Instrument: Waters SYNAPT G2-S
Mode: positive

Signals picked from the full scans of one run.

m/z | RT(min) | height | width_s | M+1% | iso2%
215.103 | 1.27 | 8.5e3 | 4 | - | -
132.012 | 1.27 | 7.8e3 | 5 | - | -
128.071 | 1.27 | 7.2e3 | 4 | - | -
122.025 | 1.27 | 7.1e3 | 4 | - | -
173.092 | 1.27 | 6.2e3 | 4 | - | -
192.033 | 1.27 | 5.8e3 | 5 | - | -
127.087 | 1.27 | 5.3e3 | 4 | - | -
487.106 | 1.27 | 3.3e3 | 3 | - | -
166.098 | 1.27 | 2.5e3 | 6 | - | -
240.036 | 1.27 | 2.4e3 | 6 | - | -
159.066 | 1.27 | 1.6e3 | 5 | - | -
176.090 | 1.27 | 1.4e3 | 3 | - | -
115.039 | 1.27 | 1.2e3 | 3 | - | -
259.075 | 1.27 | 1.1e3 | 5 | - | -
186.056 | 1.27 | 6.5e2 | 7 | - | -
144.066 | 1.28 | 8.0e3 | 7 | 9 | -
149.071 | 1.28 | 6.1e3 | 3 | - | -
259.136 | 1.28 | 3.7e3 | 6 | - | -
333.113 | 1.28 | 2.8e3 | 5 | - | -
514.735 | 1.28 | 2.0e3 | 5 | - | -
162.103 | 1.28 | 1.2e3 | 5 | - | -
162.022 | 1.30 | 6.3e3 | 5 | - | -
456.208 | 1.30 | 4.9e3 | 8 | 21 | -
478.227 | 1.30 | 4.4e3 | 3 | - | -
168.066 | 1.30 | 4.4e3 | 4 | - | -
414.198 | 1.30 | 3.5e3 | 4 | - | -
265.155 | 1.30 | 2.9e3 | 4 | - | -
262.018 | 1.30 | 1.8e3 | 6 | - | -
455.167 | 1.30 | 1.3e3 | 6 | - | -
385.690 | 1.30 | 1.0e3 | 5 | - | -
228.135 | 1.30 | 7.6e2 | 5 | - | -
284.172 | 1.32 | 9.5e3 | 3 | - | -
289.049 | 1.32 | 6.3e3 | 11 | - | -
175.019 | 1.32 | 3.9e3 | 4 | - | -
226.069 | 1.32 | 3.6e3 | 5 | - | -
203.014 | 1.32 | 3.3e3 | 4 | - | -
271.039 | 1.32 | 3.1e3 | 7 | - | -
303.039 | 1.32 | 2.3e3 | 5 | - | -
121.065 | 1.32 | 2.2e3 | 5 | - | -
207.116 | 1.32 | 1.9e3 | 4 | - | -
170.996 | 1.32 | 1.5e3 | 4 | - | -
219.044 | 1.32 | 1.2e3 | 4 | - | -
287.124 | 1.32 | 1.2e3 | 8 | - | -
315.167 | 1.32 | 9.8e2 | 10 | - | -
229.032 | 1.32 | 9.6e2 | 11 | - | -
258.108 | 1.32 | 8.6e2 | 6 | - | -
134.060 | 1.33 | 7.9e3 | 5 | - | -
195.076 | 1.33 | 5.6e3 | 6 | - | -
180.066 | 1.33 | 5.2e3 | 5 | - | -
233.113 | 1.33 | 3.7e3 | 5 | - | -
187.108 | 1.33 | 3.2e3 | 5 | - | -
289.088 | 1.33 | 2.9e3 | 7 | - | -
228.086 | 1.33 | 2.7e3 | 7 | - | -
244.129 | 1.33 | 2.0e3 | 5 | - | -
327.166 | 1.33 | 1.8e3 | 10 | - | -
217.040 | 1.33 | 1.6e3 | 6 | - | -
268.080 | 1.33 | 8.5e2 | 5 | - | -
354.081 | 1.33 | 6.9e2 | 7 | - | -
264.089 | 1.33 | 6.8e2 | 10 | - | -
296.160 | 1.35 | 6.8e3 | 6 | - | -
265.085 | 1.35 | 5.9e3 | 4 | - | -
399.125 | 1.35 | 5.7e3 | 8 | - | -
226.119 | 1.35 | 5.2e3 | 6 | - | -
272.124 | 1.35 | 4.4e3 | 4 | - | -
237.124 | 1.35 | 4.3e3 | 5 | - | -
319.061 | 1.35 | 3.5e3 | 6 | - | -
357.178 | 1.35 | 2.7e3 | 7 | - | -
293.114 | 1.35 | 2.7e3 | 5 | - | -
147.045 | 1.35 | 2.6e3 | 7 | - | -
220.064 | 1.35 | 2.6e3 | 5 | - | -
223.108 | 1.35 | 2.2e3 | 16 | - | -
179.070 | 1.35 | 1.7e3 | 6 | - | -
171.077 | 1.35 | 1.3e3 | 15 | - | -
572.267 | 1.35 | 1.2e3 | 8 | - | -
252.089 | 1.35 | 1.2e3 | 7 | - | -
181.063 | 1.35 | 9.4e2 | 5 | - | -
184.062 | 1.35 | 6.9e2 | 8 | - | -
298.113 | 1.38 | 7.0e3 | 7 | - | -
543.242 | 1.38 | 6.9e3 | 4 | - | -
251.102 | 1.38 | 5.7e3 | 7 | - | -
167.082 | 1.38 | 5.5e3 | 8 | - | -
175.108 | 1.38 | 5.3e3 | 4 | - | -
139.087 | 1.38 | 3.6e3 | 5 | - | -
286.176 | 1.38 | 3.4e3 | 6 | - | -
130.087 | 1.38 | 3.1e3 | 5 | - | -
129.103 | 1.38 | 2.3e3 | 10 | - | -
270.096 | 1.38 | 2.1e3 | 8 | - | -
292.086 | 1.38 | 1.4e3 | 6 | - | -
284.128 | 1.38 | 1.1e3 | 14 | - | -
136.062 | 1.40 | 8.1e3 | 6 | - | -
174.092 | 1.40 | 6.1e3 | 5 | - | -
167.071 | 1.40 | 3.9e3 | 9 | - | -
340.102 | 1.40 | 3.9e3 | 3 | - | -
198.113 | 1.40 | 3.8e3 | 6 | - | -
310.176 | 1.40 | 3.7e3 | 9 | - | -
180.114 | 1.40 | 3.4e3 | 10 | - | -
183.113 | 1.40 | 3.2e3 | 9 | - | -
382.114 | 1.40 | 2.7e3 | 5 | - | -
241.118 | 1.40 | 2.0e3 | 10 | - | -
125.071 | 1.40 | 2.0e3 | 10 | - | -
144.047 | 1.40 | 1.7e3 | 5 | - | -
284.111 | 1.40 | 1.6e3 | 15 | - | -
286.140 | 1.40 | 1.6e3 | 11 | - | -
247.075 | 1.40 | 1.5e3 | 9 | - | -
300.119 | 1.40 | 1.5e3 | 6 | - | -
141.055 | 1.40 | 1.3e3 | 7 | - | -
177.066 | 1.40 | 1.1e3 | 7 | - | -
196.097 | 1.41 | 8.1e3 | 4 | - | -
243.044 | 1.41 | 5.4e3 | 7 | - | -
136.040 | 1.41 | 5.3e3 | 3 | - | -
230.102 | 1.41 | 4.2e3 | 7 | - | -
294.108 | 1.41 | 4.1e3 | 7 | - | -
198.124 | 1.41 | 4.0e3 | 8 | - | -
284.160 | 1.41 | 3.5e3 | 7 | - | -
271.074 | 1.41 | 2.5e3 | 7 | - | -
165.102 | 1.41 | 2.5e3 | 16 | - | -
308.114 | 1.41 | 1.8e3 | 10 | - | -
212.091 | 1.43 | 8.8e3 | 5 | - | -
598.283 | 1.43 | 8.3e3 | 6 | - | -
194.067 | 1.43 | 8.0e3 | 3 | - | -
118.087 | 1.43 | 5.4e3 | 4 | - | -
247.109 | 1.43 | 5.3e3 | 5 | - | -
211.108 | 1.43 | 4.9e3 | 8 | - | -
213.088 | 1.43 | 4.8e3 | 4 | - | -
272.113 | 1.43 | 4.2e3 | 6 | - | -
122.061 | 1.43 | 3.6e3 | 5 | - | -
266.126 | 1.43 | 3.2e3 | 8 | - | -
336.120 | 1.43 | 2.5e3 | 6 | - | -
257.114 | 1.43 | 2.4e3 | 5 | - | -
345.128 | 1.43 | 1.4e3 | 8 | - | -
189.123 | 1.45 | 9.0e3 | 4 | - | -
182.081 | 1.45 | 8.3e3 | 7 | - | -
328.186 | 1.45 | 5.2e3 | 8 | - | -
114.066 | 1.45 | 3.5e3 | 18 | - | -
215.139 | 1.45 | 3.1e3 | 9 | - | -
294.181 | 1.45 | 2.9e3 | 10 | - | -
250.108 | 1.45 | 2.8e3 | 5 | - | -
139.040 | 1.45 | 2.7e3 | 10 | - | -
249.124 | 1.45 | 2.5e3 | 7 | - | -
111.044 | 1.45 | 2.2e3 | 4 | - | -
299.160 | 1.45 | 2.1e3 | 11 | - | -
261.088 | 1.45 | 1.8e3 | 4 | - | -
269.114 | 1.45 | 1.6e3 | 11 | - | -
160.042 | 1.47 | 8.7e3 | 3 | - | -
292.118 | 1.47 | 8.0e3 | 3 | - | -
244.062 | 1.47 | 7.0e3 | 3 | - | -
328.140 | 1.47 | 6.3e3 | 3 | - | -
204.068 | 1.47 | 6.0e3 | 5 | - | -
180.102 | 1.47 | 5.4e3 | 4 | - | -
296.161 | 1.47 | 5.4e3 | 5 | - | -
221.129 | 1.47 | 4.6e3 | 10 | - | -
311.160 | 1.47 | 4.5e3 | 11 | - | -
178.087 | 1.47 | 4.1e3 | 11 | - | -
163.041 | 1.47 | 3.8e3 | 3 | - | -
264.123 | 1.47 | 3.6e3 | 6 | - | -
222.079 | 1.47 | 3.0e3 | 6 | - | -
312.157 | 1.47 | 3.0e3 | 6 | - | -
200.092 | 1.47 | 2.5e3 | 9 | - | -
224.091 | 1.47 | 2.5e3 | 15 | - | -
149.060 | 1.47 | 2.4e3 | 5 | - | -
279.095 | 1.47 | 2.4e3 | 19 | - | -
160.076 | 1.47 | 2.0e3 | 11 | - | -
132.080 | 1.47 | 1.3e3 | 9 | - | -
194.118 | 1.48 | 8.0e3 | 7 | - | -
271.129 | 1.48 | 7.4e3 | 6 | - | -
209.092 | 1.48 | 6.5e3 | 7 | - | -
164.071 | 1.48 | 5.5e3 | 4 | - | -
200.129 | 1.48 | 4.4e3 | 4 | - | -
180.067 | 1.48 | 3.4e3 | 5 | - | -
408.186 | 1.48 | 3.2e3 | 4 | - | -
384.188 | 1.48 | 3.1e3 | 6 | - | -
182.118 | 1.48 | 2.4e3 | 5 | - | -
273.181 | 1.48 | 2.1e3 | 7 | - | -
175.087 | 1.48 | 1.9e3 | 4 | - | -
357.213 | 1.48 | 1.5e3 | 13 | - | -
275.070 | 1.48 | 9.1e2 | 9 | - | -
310.141 | 1.50 | 8.1e3 | 6 | - | -
225.124 | 1.50 | 7.7e3 | 6 | - | -
309.144 | 1.50 | 7.6e3 | 3 | - | -
375.224 | 1.50 | 6.3e3 | 4 | - | -
126.055 | 1.50 | 6.2e3 | 4 | - | -
112.076 | 1.50 | 5.5e3 | 4 | - | -
165.055 | 1.50 | 5.3e3 | 7 | - | -
183.065 | 1.50 | 5.3e3 | 5 | - | -
256.118 | 1.50 | 5.2e3 | 7 | - | -
124.076 | 1.50 | 4.1e3 | 5 | - | -
257.149 | 1.50 | 3.4e3 | 4 | - | -
159.030 | 1.50 | 3.3e3 | 7 | - | -
381.173 | 1.50 | 3.1e3 | 4 | - | -
159.084 | 1.50 | 1.9e3 | 4 | - | -
179.118 | 1.50 | 1.7e3 | 26 | - | -
158.061 | 1.50 | 1.1e3 | 5 | - | -
283.129 | 1.52 | 9.4e3 | 4 | - | -
136.076 | 1.52 | 7.6e3 | 4 | - | -
268.166 | 1.52 | 6.4e3 | 10 | - | -
183.077 | 1.52 | 6.1e3 | 4 | - | -
340.186 | 1.52 | 5.1e3 | 4 | - | -
326.171 | 1.52 | 4.1e3 | 4 | - | -
272.124 | 1.52 | 3.8e3 | 4 | - | -
142.087 | 1.52 | 3.8e3 | 6 | - | -
